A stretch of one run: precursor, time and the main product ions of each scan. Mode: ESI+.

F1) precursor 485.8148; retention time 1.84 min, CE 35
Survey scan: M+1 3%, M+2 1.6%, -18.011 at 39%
228.866 33
246.893 100
261.740 30
293.229 44
358.289 30
398.172 41
428.333 47
429.097 61
434.128 72
436.132 51
439.489 65
463.950 33
466.980 48
470.260 33
473.235 65

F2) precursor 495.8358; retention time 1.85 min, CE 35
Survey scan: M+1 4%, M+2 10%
249.165 8
391.938 67
393.101 6
406.020 100
420.927 5
422.932 6
436.913 49
444.476 5

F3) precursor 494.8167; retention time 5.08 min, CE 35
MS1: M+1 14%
453.907 100
471.340 13

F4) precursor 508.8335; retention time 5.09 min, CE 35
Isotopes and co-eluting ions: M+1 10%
225.175 6
236.850 5
267.331 6
268.098 6
284.307 12
290.883 5
333.676 8
360.446 3
377.785 6
395.878 9
463.354 9
464.437 7
467.903 100
472.436 5
478.451 9
485.745 4
490.512 8
492.836 5
494.458 12
500.338 13
504.731 4

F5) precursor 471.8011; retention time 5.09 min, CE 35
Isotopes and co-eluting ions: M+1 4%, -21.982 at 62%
217.913 33
247.056 14
279.316 14
297.327 9
325.879 19
330.200 11
382.465 26
425.379 10
426.081 8
427.115 41
430.172 100
430.863 10
447.433 29
451.868 15
453.309 19
454.224 10
457.910 10
459.525 8
463.878 11

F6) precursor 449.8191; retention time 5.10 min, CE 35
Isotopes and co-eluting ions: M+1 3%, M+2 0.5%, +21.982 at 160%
185.082 31
251.296 43
317.334 38
391.741 25
411.778 37
419.109 70
426.437 52
443.530 55
447.404 100

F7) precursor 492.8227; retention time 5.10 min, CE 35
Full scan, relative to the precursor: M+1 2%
249.116 30
376.815 19
379.678 100
381.161 40
418.930 19
447.235 81
448.510 15
451.897 74
472.913 26
475.220 58

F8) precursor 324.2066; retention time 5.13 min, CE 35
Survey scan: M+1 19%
212.150 4
268.161 100

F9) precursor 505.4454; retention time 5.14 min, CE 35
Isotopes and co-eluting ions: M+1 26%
172.802 9
197.822 8
255.319 29
311.292 12
313.057 100
370.682 19
459.017 8
463.024 9
496.271 7

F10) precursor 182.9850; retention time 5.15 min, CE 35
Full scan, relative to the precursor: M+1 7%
104.983 73
109.032 13
113.924 6
120.868 6
123.113 26
138.016 26
138.950 70
147.077 9
153.030 12
155.055 34
164.928 100
167.940 9

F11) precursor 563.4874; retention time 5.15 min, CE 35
237.250 18
313.352 54
324.766 28
370.286 76
370.938 100
428.963 16
476.696 38
482.708 20
483.415 22
545.050 28

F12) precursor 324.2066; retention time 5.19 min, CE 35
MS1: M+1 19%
212.098 3
268.225 100

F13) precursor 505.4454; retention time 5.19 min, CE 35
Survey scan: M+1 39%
175.158 12
197.213 7
255.027 70
297.199 16
313.132 100
316.933 18
371.237 49
443.367 17
447.147 14
460.386 15
461.054 12
487.711 10

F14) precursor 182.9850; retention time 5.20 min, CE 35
141.824 100

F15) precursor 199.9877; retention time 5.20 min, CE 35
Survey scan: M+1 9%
158.832 100
182.096 4

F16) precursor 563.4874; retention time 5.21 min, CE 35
197.116 19
212.881 9
254.949 17
266.293 9
313.105 100
324.753 24
370.138 19
499.285 8
505.433 17
507.871 13
535.487 20

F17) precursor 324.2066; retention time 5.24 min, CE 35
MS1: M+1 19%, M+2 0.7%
212.046 3
268.132 100

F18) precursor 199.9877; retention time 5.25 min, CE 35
158.886 100
182.088 3

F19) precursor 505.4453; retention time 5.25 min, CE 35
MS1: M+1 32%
174.945 10
251.139 19
255.242 100
282.256 11
282.998 11
311.233 29
313.163 82
314.773 16
367.314 16
428.360 19
447.353 10
458.864 18
464.005 11
469.572 15
475.298 18
490.703 34
495.782 14

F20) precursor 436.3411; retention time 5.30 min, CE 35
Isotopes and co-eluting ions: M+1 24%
149.109 3
260.042 2
291.323 2
316.132 2
344.140 3
391.076 100
394.061 2
394.936 12
396.761 2
408.490 2
417.290 4
418.819 3
419.449 5

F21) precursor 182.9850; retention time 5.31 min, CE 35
56.999 5
80.988 8
94.977 15
104.894 49
115.130 6
120.927 8
123.059 13
123.954 5
125.115 4
126.985 8
138.023 9
138.961 73
154.991 40
161.923 6
164.996 100

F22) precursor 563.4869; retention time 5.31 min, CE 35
246.838 14
250.871 31
255.053 46
269.318 15
297.129 13
312.902 100
324.362 26
371.125 38
428.174 14
436.012 14
467.168 16
471.334 15
521.818 15
522.469 19

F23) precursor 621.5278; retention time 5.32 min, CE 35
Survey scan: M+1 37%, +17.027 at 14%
313.319 100
485.739 71
596.806 71
603.164 47

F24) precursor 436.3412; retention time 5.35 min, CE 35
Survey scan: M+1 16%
169.098 2
349.956 3
390.480 20
391.141 100
418.065 6

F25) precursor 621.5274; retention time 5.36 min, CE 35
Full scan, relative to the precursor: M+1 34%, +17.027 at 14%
255.238 61
313.050 100
368.930 22
371.190 72
412.162 39
447.292 35
600.537 26
603.115 39
605.812 20

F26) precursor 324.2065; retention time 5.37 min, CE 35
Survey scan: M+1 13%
212.122 3
268.115 100
269.149 53
307.246 2

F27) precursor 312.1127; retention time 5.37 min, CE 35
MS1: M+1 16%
94.962 6
102.084 7
117.155 7
135.158 7
142.100 5
171.884 6
209.105 4
225.148 5
235.109 18
253.209 13
265.919 23
267.326 13
270.933 100
276.082 8
283.296 21
284.186 40
293.116 8
294.276 43
295.254 19

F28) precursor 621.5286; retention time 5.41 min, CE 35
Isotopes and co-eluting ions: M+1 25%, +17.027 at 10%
211.239 93
255.076 100
313.077 48
371.101 75

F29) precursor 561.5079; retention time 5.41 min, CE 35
193.106 54
251.204 54
329.113 49
369.159 100
370.717 59
462.396 69
542.669 54
554.907 69

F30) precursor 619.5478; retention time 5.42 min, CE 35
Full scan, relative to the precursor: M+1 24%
233.124 79
369.513 100
485.400 72
486.182 73

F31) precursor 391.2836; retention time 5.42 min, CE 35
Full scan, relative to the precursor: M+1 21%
144.039 6
148.993 65
149.973 100
166.961 49
217.159 11
223.106 7
279.999 42
286.202 6
302.779 8
305.231 5
345.803 13
346.788 8
351.215 48
369.110 9
373.937 8
383.172 9

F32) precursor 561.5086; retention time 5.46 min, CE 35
295.343 25
311.033 100
323.262 18
369.389 21
408.705 22

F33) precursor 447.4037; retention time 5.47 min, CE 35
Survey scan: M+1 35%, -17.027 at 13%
177.158 48
255.258 100
296.183 48
340.162 41
370.855 72
373.192 47
427.166 33

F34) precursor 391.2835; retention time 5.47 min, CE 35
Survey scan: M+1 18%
148.961 100
149.810 64
167.079 33
210.817 5
262.011 7
279.228 39
279.991 42
288.310 12
302.853 8
321.004 11
347.751 23
351.705 26
359.908 7
371.889 12
373.916 12
375.148 18
378.333 9

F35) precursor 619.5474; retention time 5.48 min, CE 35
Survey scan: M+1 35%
291.294 51
310.862 67
356.939 33
368.995 30
427.128 72
580.872 79
591.483 100
601.664 33

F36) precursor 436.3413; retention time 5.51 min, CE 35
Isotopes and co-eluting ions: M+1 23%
255.126 5
366.361 4
390.941 14
392.167 100
400.412 6
406.193 4
411.958 5
416.340 4

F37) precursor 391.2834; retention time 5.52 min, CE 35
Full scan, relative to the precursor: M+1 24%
114.011 5
140.064 10
148.986 100
149.998 43
166.912 19
168.031 5
172.156 5
174.880 6
204.853 7
226.973 4
280.138 17
303.107 6
356.421 4
365.278 6
369.825 7
372.089 7
375.270 11
377.885 8

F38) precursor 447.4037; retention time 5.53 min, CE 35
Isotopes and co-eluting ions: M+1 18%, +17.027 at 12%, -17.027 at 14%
165.158 22
197.133 22
203.080 24
223.044 22
254.719 100
313.079 29
405.854 47
411.028 29
411.846 43
414.282 18
424.450 22
429.244 88
431.127 24

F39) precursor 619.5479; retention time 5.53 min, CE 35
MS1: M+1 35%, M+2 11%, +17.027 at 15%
253.115 83
269.179 62
326.394 51
368.912 100
427.232 37
521.995 34
543.461 31
561.077 37
578.741 41
588.309 66

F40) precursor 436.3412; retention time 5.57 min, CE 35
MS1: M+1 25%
242.070 10
261.040 7
283.312 17
287.083 8
299.778 11
354.891 7
365.383 4
380.800 5
383.993 17
392.160 100
395.983 11
402.453 6
417.194 6
419.275 8
427.932 6
432.844 19

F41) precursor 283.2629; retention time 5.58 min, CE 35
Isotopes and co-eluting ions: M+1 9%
88.926 32
94.930 11
97.106 4
98.995 4
108.956 3
132.951 48
135.107 8
137.139 3
138.970 4
149.172 4
157.000 4
163.083 4
165.194 3
177.061 64
237.238 7
239.079 8
241.733 30
246.735 4
254.186 3
265.126 100
266.133 4
271.145 4

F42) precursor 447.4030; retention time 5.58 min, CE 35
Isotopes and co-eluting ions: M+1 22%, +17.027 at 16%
140.930 19
211.159 19
233.020 17
255.176 40
313.232 100
331.164 28
342.169 43
371.090 39
402.412 19
406.144 21
419.285 21
429.417 58
437.024 15

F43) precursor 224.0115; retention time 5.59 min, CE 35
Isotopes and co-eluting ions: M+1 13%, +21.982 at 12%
153.152 6
167.004 2
177.961 4
182.973 100
195.133 3
196.081 4
201.025 6
205.942 2
207.037 11
208.066 18

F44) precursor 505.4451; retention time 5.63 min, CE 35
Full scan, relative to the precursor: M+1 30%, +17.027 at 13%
175.046 23
254.958 100
312.993 56
371.009 23
407.056 20
428.836 16
451.504 18
458.918 25
460.490 28
469.138 25
489.162 27
491.447 20

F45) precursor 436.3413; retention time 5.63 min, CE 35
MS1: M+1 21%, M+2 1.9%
295.103 5
331.166 10
332.386 9
351.786 4
391.125 34
392.138 100
417.099 5
419.390 14
428.340 10

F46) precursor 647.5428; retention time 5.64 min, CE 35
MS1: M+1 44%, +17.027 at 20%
321.414 72
386.240 100
618.852 72

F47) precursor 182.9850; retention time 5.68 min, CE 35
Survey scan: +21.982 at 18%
141.840 100

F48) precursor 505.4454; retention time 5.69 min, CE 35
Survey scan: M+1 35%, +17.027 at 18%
254.930 56
311.300 45
367.296 38
371.081 52
384.115 56
461.190 38
467.013 38
477.181 27
487.500 100
490.961 63

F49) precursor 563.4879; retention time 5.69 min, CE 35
237.034 51
255.066 15
313.223 100
371.362 29
381.001 17
479.472 15
518.237 24
521.788 33
527.129 57
533.522 36
535.505 20

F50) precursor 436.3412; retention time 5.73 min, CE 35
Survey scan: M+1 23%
391.059 100

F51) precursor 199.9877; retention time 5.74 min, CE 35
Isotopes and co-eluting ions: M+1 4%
158.852 100

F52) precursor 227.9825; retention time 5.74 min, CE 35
186.937 100
209.198 3

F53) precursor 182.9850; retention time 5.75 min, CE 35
141.846 100

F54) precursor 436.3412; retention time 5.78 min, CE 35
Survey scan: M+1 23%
376.452 3
390.327 6
391.042 100
391.868 2

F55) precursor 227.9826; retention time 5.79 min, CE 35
186.957 100

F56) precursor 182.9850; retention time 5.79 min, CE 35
141.822 100

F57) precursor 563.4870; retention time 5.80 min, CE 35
237.228 100
254.905 97
313.260 47
324.700 42
415.706 47
447.265 67
542.227 72
545.686 55

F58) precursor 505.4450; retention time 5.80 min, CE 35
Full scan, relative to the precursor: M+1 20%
255.060 41
313.259 100
463.944 30
485.124 18
487.737 13

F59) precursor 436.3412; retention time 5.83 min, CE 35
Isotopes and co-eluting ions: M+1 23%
260.232 2
391.079 100

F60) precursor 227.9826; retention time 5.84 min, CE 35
186.947 100

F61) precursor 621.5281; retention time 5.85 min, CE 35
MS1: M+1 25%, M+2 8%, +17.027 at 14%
233.066 18
255.177 18
270.983 15
310.843 35
313.198 100
579.809 16
593.319 26

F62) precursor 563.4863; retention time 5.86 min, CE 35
232.880 51
255.167 52
311.213 76
313.148 100
325.404 43
458.068 35

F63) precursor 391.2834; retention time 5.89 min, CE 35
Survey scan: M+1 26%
148.912 100
150.039 51
153.954 5
167.044 15
168.148 6
168.944 4
280.078 32
315.308 10
332.000 5
345.974 6
348.037 6
368.738 6
374.747 4
375.444 7
380.804 6

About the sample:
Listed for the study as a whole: Petroselinum crispum, blank sample
Instrument: LTQ-FT (Thermo Fisher Scientific)
Sample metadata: tissue: shoot; treatment: cultivation shelf grown; cultivar: Paramount; organism: Petroselinum crispum
Study: LC-MS analysis of parsley
Repository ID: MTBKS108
